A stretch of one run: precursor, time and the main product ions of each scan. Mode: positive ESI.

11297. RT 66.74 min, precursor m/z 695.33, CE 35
m/e, norm. int. %
199.24, 7
285.21, 10
325.10, 17
444.53, 16
445.23, 13
479.35, 8
482.91, 10
489.35, 13
515.06, 12
515.81, 8
533.29, 16
573.65, 8
581.32, 15
590.87, 8
608.42, 9
618.88, 10
623.28, 12
658.99, 36
667.13, 19
676.65, 8
677.31, 100
678.45, 24

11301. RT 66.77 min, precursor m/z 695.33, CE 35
m/e, norm. int. %
246.86, 15
257.15, 20
285.26, 18
301.16, 19
333.42, 20
417.61, 23
445.27, 26
447.02, 15
497.22, 13
505.24, 21
515.21, 47
533.47, 40
587.47, 14
604.84, 13
617.07, 12
623.79, 14
641.14, 32
659.27, 92
666.83, 12
667.59, 30
676.65, 55
677.40, 100

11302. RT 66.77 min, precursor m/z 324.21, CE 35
m/e, norm. int. %
268.11, 100

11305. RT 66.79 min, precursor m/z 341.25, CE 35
m/e, norm. int. %
240.11, 5
325.21, 100

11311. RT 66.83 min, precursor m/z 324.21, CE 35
m/e, norm. int. %
268.12, 100

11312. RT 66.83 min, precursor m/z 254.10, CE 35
m/e, norm. int. %
145.93, 4
206.05, 67
218.05, 25
236.01, 100

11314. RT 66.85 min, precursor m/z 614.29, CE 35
m/e, norm. int. %
173.11, 13
279.04, 32
308.77, 12
349.13, 14
366.26, 12
386.31, 7
411.45, 21
421.07, 11
452.27, 17
453.33, 16
470.40, 12
473.02, 10
522.32, 22
523.06, 8
526.20, 15
534.33, 16
556.10, 19
572.80, 26
578.10, 13
579.30, 30
592.47, 12
596.68, 100

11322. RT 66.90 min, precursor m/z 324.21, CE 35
m/e, norm. int. %
268.12, 100

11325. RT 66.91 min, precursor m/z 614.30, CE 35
m/e, norm. int. %
259.30, 27
305.21, 17
401.93, 33
404.33, 26
415.44, 21
429.45, 22
449.26, 16
452.02, 20
468.12, 28
478.16, 40
493.19, 19
515.56, 22
537.06, 17
538.20, 20
555.40, 16
556.55, 16
569.14, 19
578.51, 35
582.80, 17
583.67, 21
596.10, 100
597.33, 41

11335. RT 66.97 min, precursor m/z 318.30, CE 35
m/e, norm. int. %
266.32, 4
282.33, 7
283.28, 45
300.41, 22
301.30, 100

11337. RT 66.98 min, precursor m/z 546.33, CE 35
m/e, norm. int. %
280.26, 69
298.27, 100
528.32, 5

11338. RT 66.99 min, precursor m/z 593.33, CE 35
m/e, norm. int. %
186.89, 16
257.29, 25
287.25, 13
294.89, 13
303.41, 14
309.28, 20
310.43, 21
333.13, 14
345.12, 12
377.22, 12
393.83, 12
394.89, 24
411.17, 12
413.09, 25
422.19, 24
429.30, 31
549.41, 15
557.36, 45
573.33, 35
575.29, 100
584.42, 15
593.14, 21

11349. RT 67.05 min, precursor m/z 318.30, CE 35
m/e, norm. int. %
282.26, 8
283.35, 46
300.40, 25
301.28, 100

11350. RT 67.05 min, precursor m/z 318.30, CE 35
m/e, norm. int. %
282.23, 6
284.30, 36
300.27, 8
302.22, 100

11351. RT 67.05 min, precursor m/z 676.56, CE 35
m/e, norm. int. %
221.03, 8
282.38, 11
318.32, 100
320.04, 10
327.27, 4
331.09, 7
384.40, 4
418.25, 5
504.39, 4
533.73, 6
579.15, 4
613.16, 5
649.32, 5
658.25, 9

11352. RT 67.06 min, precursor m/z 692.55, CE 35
m/e, norm. int. %
282.24, 7
284.51, 4
318.32, 100
319.43, 13
531.29, 8
610.64, 8
632.27, 5
674.26, 7

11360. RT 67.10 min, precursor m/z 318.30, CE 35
m/e, norm. int. %
283.30, 45
300.42, 9
301.25, 100

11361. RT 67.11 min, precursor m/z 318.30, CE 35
m/e, norm. int. %
282.35, 8
284.19, 37
300.25, 10
302.22, 100

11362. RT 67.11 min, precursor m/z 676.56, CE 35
m/e, norm. int. %
200.79, 7
282.75, 5
318.36, 100
544.01, 7
586.39, 10
601.31, 5
616.56, 5
632.26, 7
644.19, 8
658.17, 18
659.52, 5

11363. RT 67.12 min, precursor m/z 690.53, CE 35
m/e, norm. int. %
282.30, 8
284.54, 5
300.16, 14
318.41, 100
371.01, 5
574.15, 4
670.03, 6
672.47, 6
673.22, 7
678.98, 14

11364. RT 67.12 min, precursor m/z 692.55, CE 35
m/e, norm. int. %
282.39, 5
318.26, 100
319.36, 15
625.06, 7
628.43, 4
642.98, 10
645.07, 4
660.44, 4

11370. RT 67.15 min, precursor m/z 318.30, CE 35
m/e, norm. int. %
282.28, 6
284.22, 42
300.30, 9
302.22, 100

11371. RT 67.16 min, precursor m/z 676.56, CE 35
m/e, norm. int. %
249.25, 7
318.42, 100
331.24, 7
359.12, 4
454.45, 4
537.49, 5
552.48, 6
619.31, 6
620.67, 7
639.61, 7
643.79, 4
650.50, 4
657.44, 6
658.41, 20

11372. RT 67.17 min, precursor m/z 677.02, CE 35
m/e, norm. int. %
300.17, 4
318.28, 100
619.38, 5
658.21, 5

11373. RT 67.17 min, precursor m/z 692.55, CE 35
m/e, norm. int. %
282.26, 12
318.23, 100
319.39, 8
331.00, 6
437.84, 7
500.05, 5
627.44, 6
634.40, 7
648.20, 4
660.23, 4
673.54, 5
675.37, 4
679.82, 6

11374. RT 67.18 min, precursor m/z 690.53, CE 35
m/e, norm. int. %
252.16, 6
270.66, 5
282.28, 9
300.35, 8
318.28, 100
364.35, 7
372.04, 8
514.71, 7
529.51, 8
591.64, 9
608.86, 4
616.59, 9
653.94, 30
665.29, 6
672.24, 9
673.40, 7
681.55, 11

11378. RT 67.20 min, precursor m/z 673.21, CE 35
m/e, norm. int. %
318.33, 100
349.19, 28
383.04, 37
419.02, 17
441.48, 17
459.01, 9
510.37, 12
523.64, 26
552.68, 16
568.21, 89
588.26, 31
600.34, 12
607.02, 17
610.94, 12
612.95, 23
619.39, 28
627.12, 20
635.33, 22
636.70, 20
654.13, 24
655.31, 37
656.25, 30

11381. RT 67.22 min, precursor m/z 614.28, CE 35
m/e, norm. int. %
199.88, 16
247.58, 23
290.88, 16
292.78, 28
367.55, 18
416.41, 35
433.99, 27
468.26, 30
482.56, 19
500.26, 23
505.17, 24
526.11, 19
538.48, 28
542.36, 14
546.53, 19
556.34, 36
565.42, 25
567.93, 21
570.55, 22
596.11, 44
596.93, 100
597.65, 31

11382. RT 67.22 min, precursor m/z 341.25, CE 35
m/e, norm. int. %
134.99, 4
247.24, 5
323.24, 100

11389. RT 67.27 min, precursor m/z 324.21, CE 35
m/e, norm. int. %
268.12, 100

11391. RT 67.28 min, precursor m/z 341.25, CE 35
m/e, norm. int. %
307.27, 6
325.22, 100

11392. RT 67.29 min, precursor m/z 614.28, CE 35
m/e, norm. int. %
284.02, 18
305.43, 18
306.40, 19
327.19, 12
350.41, 18
419.22, 19
441.35, 13
443.13, 29
455.24, 28
456.31, 12
459.04, 15
473.84, 18
527.64, 13
533.29, 19
539.46, 13
552.51, 11
556.47, 14
557.10, 21
569.39, 38
570.27, 27
595.27, 22
596.11, 100

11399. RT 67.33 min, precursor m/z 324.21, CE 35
m/e, norm. int. %
268.14, 100

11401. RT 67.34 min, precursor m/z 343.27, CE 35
m/e, norm. int. %
325.23, 100

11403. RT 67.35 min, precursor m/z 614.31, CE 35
m/e, norm. int. %
180.19, 9
208.05, 8
213.32, 12
305.28, 19
350.34, 7
374.81, 29
426.22, 9
473.47, 23
477.33, 12
514.03, 8
515.19, 9
534.17, 8
536.74, 15
542.95, 14
552.35, 20
559.70, 8
567.59, 35
568.32, 15
580.24, 36
596.24, 100
597.45, 28
598.38, 25

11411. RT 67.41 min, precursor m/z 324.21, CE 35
m/e, norm. int. %
212.05, 4
268.11, 100

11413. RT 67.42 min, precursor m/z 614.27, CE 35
m/e, norm. int. %
326.10, 22
327.62, 31
335.20, 14
349.38, 24
353.24, 18
354.02, 15
403.42, 14
415.41, 42
499.14, 16
507.15, 21
515.32, 15
550.67, 18
568.07, 15
570.24, 31
571.41, 20
576.57, 45
577.92, 33
579.37, 22
590.51, 18
595.70, 100
596.34, 43
597.45, 23

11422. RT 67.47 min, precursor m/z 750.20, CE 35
m/e, norm. int. %
322.86, 28
340.56, 52
351.27, 57
357.33, 29
412.84, 35
420.51, 26
427.03, 35
428.11, 22
464.05, 50
467.96, 100
487.11, 28
506.38, 56
531.87, 24
601.04, 27
614.56, 43
620.35, 28
659.64, 62
670.35, 24
713.31, 43
716.99, 22
727.77, 82
731.65, 96

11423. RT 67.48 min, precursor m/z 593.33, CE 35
m/e, norm. int. %
183.19, 4
310.05, 9
311.36, 10
351.24, 6
363.34, 5
387.28, 5
393.35, 9
395.44, 10
399.31, 11
413.37, 9
429.10, 8
431.22, 5
438.98, 8
500.41, 8
507.49, 4
548.53, 5
549.43, 35
557.15, 5
575.36, 100
577.42, 5
578.22, 7

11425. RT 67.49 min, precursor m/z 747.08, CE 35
m/e, norm. int. %
409.54, 27
460.01, 24
504.49, 61
536.10, 35
542.51, 50
547.37, 27
584.43, 37
608.34, 35
609.38, 24
668.26, 69
669.57, 29
670.31, 34
681.52, 56
687.13, 34
702.39, 38
703.66, 54
713.46, 31
714.31, 100
715.47, 28
717.48, 54
728.75, 76
729.50, 41

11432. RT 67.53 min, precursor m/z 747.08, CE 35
m/e, norm. int. %
309.05, 21
391.34, 19
461.11, 30
477.26, 25
496.91, 20
567.29, 19
569.49, 18
584.50, 32
625.21, 27
626.94, 22
651.56, 18
653.56, 39
658.37, 24
663.37, 18
666.20, 19
670.10, 38
702.48, 53
703.53, 18
710.19, 29
714.22, 100
715.30, 39
728.49, 74

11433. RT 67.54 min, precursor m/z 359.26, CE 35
m/e, norm. int. %
213.19, 4
251.23, 7
258.32, 9
295.34, 6
323.26, 17
341.12, 100
344.96, 6

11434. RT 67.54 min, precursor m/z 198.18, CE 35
m/e, norm. int. %
68.87, 46
70.88, 13
71.83, 21
78.85, 23
80.86, 44
82.88, 100
85.92, 15
92.93, 37
94.98, 46
96.85, 89
99.89, 25
106.93, 49
110.87, 30
113.97, 27
120.98, 54
124.99, 15
128.00, 35
139.09, 14
152.03, 15
156.09, 15
170.00, 13
180.09, 45

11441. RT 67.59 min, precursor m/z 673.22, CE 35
m/e, norm. int. %
225.20, 54
265.25, 88
349.24, 62
398.17, 40
408.85, 44
439.24, 91
443.49, 65
447.36, 37
464.42, 31
493.27, 77
496.18, 100
503.16, 40
524.14, 30
551.36, 35
564.63, 69
568.66, 66
577.41, 93
611.50, 42
637.78, 68
654.34, 66
655.30, 94
656.26, 85

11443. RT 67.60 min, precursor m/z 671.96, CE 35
m/e, norm. int. %
323.23, 12
344.45, 16
351.32, 17
367.15, 16
428.28, 11
455.25, 17
528.71, 12
538.32, 28
541.38, 12
550.98, 10
563.42, 9
566.49, 26
567.31, 100
568.10, 14
581.24, 10
591.59, 22
597.78, 14
614.00, 17
641.07, 11
653.29, 28
654.44, 30
655.18, 14

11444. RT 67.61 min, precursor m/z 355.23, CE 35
m/e, norm. int. %
313.94, 18
319.13, 4
327.15, 8
337.20, 100

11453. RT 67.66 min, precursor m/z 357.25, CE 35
m/e, norm. int. %
321.26, 11
339.25, 100

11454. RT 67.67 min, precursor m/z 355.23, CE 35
m/e, norm. int. %
313.93, 19
319.31, 9
327.26, 6
331.68, 7
337.20, 100

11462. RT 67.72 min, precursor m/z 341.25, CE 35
m/e, norm. int. %
247.16, 5
323.21, 100

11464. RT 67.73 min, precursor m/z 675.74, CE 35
m/e, norm. int. %
212.81, 19
298.41, 11
367.56, 13
381.28, 21
399.05, 17
415.21, 34
489.44, 25
513.37, 10
525.03, 18
528.21, 11
529.43, 11
554.99, 19
568.52, 9
584.65, 16
604.75, 11
628.69, 21
631.55, 10
638.09, 13
639.49, 22
641.07, 17
657.58, 100
658.36, 18

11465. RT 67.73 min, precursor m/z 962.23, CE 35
m/e, norm. int. %
643.58, 14
766.41, 29
783.63, 19
793.48, 100
799.72, 15
844.16, 32
861.27, 8
872.03, 50
888.24, 24
902.77, 71
907.05, 25
929.19, 33

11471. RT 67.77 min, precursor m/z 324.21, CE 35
m/e, norm. int. %
212.04, 4
268.14, 100

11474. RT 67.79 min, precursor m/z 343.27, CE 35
m/e, norm. int. %
307.26, 4
325.22, 100

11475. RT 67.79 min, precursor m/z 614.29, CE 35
m/e, norm. int. %
217.12, 12
249.99, 10
298.13, 18
324.24, 17
371.14, 10
396.04, 20
398.57, 12
416.07, 12
439.17, 20
451.77, 13
455.42, 9
461.31, 29
490.51, 10
509.31, 17
539.45, 13
567.72, 37
568.43, 15
578.73, 27
584.13, 17
595.59, 11
596.26, 100
597.44, 32

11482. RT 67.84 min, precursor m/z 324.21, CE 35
m/e, norm. int. %
268.18, 100

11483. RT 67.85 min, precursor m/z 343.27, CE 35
m/e, norm. int. %
307.15, 4
325.27, 100

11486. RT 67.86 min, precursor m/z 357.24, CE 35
m/e, norm. int. %
321.24, 6
339.23, 100

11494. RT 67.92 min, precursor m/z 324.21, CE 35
m/e, norm. int. %
268.11, 100

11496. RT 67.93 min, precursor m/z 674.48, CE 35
m/e, norm. int. %
242.26, 21
265.18, 37
278.97, 32
326.89, 28
383.94, 22
459.04, 23
470.57, 21
476.43, 42
485.07, 69
487.58, 100
491.90, 39
495.38, 27
546.31, 39
635.38, 21
637.36, 30
638.37, 39
639.36, 59
642.45, 24
644.62, 74
646.63, 70
656.33, 57
665.54, 22

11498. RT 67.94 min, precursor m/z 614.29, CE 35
m/e, norm. int. %
198.90, 13
270.76, 9
306.94, 19
327.43, 12
349.46, 17
381.27, 9
414.24, 16
434.11, 14
441.30, 10
479.14, 23
484.08, 15
494.39, 20
518.39, 20
520.93, 10
541.46, 13
563.38, 21
568.35, 15
570.28, 39
595.25, 15
596.32, 100
597.20, 16
598.40, 13

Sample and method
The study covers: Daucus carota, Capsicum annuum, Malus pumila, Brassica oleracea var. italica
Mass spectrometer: LTQ-FT (Thermo Fisher Scientific)
Run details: isolate: KDRI2022_SE62_KP009; tissue: fruit; organism: Capsicum annuum
Dataset: LC-MS analysis of 15 vegetables and fruits
